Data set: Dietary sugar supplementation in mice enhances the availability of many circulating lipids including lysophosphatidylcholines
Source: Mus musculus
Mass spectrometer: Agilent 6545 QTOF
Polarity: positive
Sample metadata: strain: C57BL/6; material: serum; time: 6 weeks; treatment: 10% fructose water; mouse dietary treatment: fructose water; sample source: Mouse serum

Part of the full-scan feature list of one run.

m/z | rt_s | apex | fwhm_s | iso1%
994.5 | 278 | 3.4e2 | 4 | -
1084.7 | 279 | 2.4e3 | 12 | 67
655.3 | 279 | 1.5e3 | 11 | 34
250.1 | 279 | 7.3e2 | 11 | -
283.3 | 279 | 6.5e2 | 12 | -
551.8 | 279 | 2.5e3 | 12 | -
491.2 | 279 | 2.2e3 | 10 | 18
530.4 | 280 | 3.6e2 | 7 | -
1086.7 | 281 | 5.8e2 | 13 | -
672.4 | 281 | 4.1e2 | 14 | -
552.9 | 281 | 3.7e2 | 4 | -
980.6 | 281 | 3.4e2 | 8 | -
302.3 | 281 | 3.4e2 | 6 | -
570.4 | 282 | 2.1e3 | 7 | 35
400.3 | 282 | 6.0e2 | 10 | -
279.3 | 282 | 5.4e2 | 2 | -
936.6 | 282 | 4.1e2 | 12 | -
556.4 | 282 | 2.6e3 | 15 | -
529.8 | 283 | 2.3e3 | 10 | -
601.5 | 283 | 8.1e2 | 15 | -
990.7 | 284 | 3.5e2 | 7 | -
557.4 | 284 | 9.2e2 | 12 | -
279.3 | 285 | 9.6e2 | 3 | -
454.3 | 286 | 1.2e3 | 6 | 33
313.3 | 286 | 4.5e2 | 10 | -
507.3 | 287 | 1.6e3 | 12 | -
279.3 | 287 | 8.1e2 | 2 | -
892.5 | 287 | 4.1e2 | 33 | -
572.4 | 287 | 4.0e2 | 6 | -
399.4 | 287 | 3.5e2 | 3 | -
596.4 | 287 | 4.3e2 | 7 | -
573.4 | 287 | 3.5e2 | 7 | -
507.8 | 289 | 1.3e3 | 9 | -
279.3 | 289 | 6.9e2 | 2 | -
508.3 | 289 | 4.4e2 | 11 | -
504.3 | 289 | 4.1e2 | 5 | -
695.3 | 293 | 5.1e2 | 7 | -
485.8 | 293 | 4.6e2 | 8 | -
955.6 | 293 | 3.5e2 | 5 | -
499.3 | 293 | 1.7e3 | 3 | -
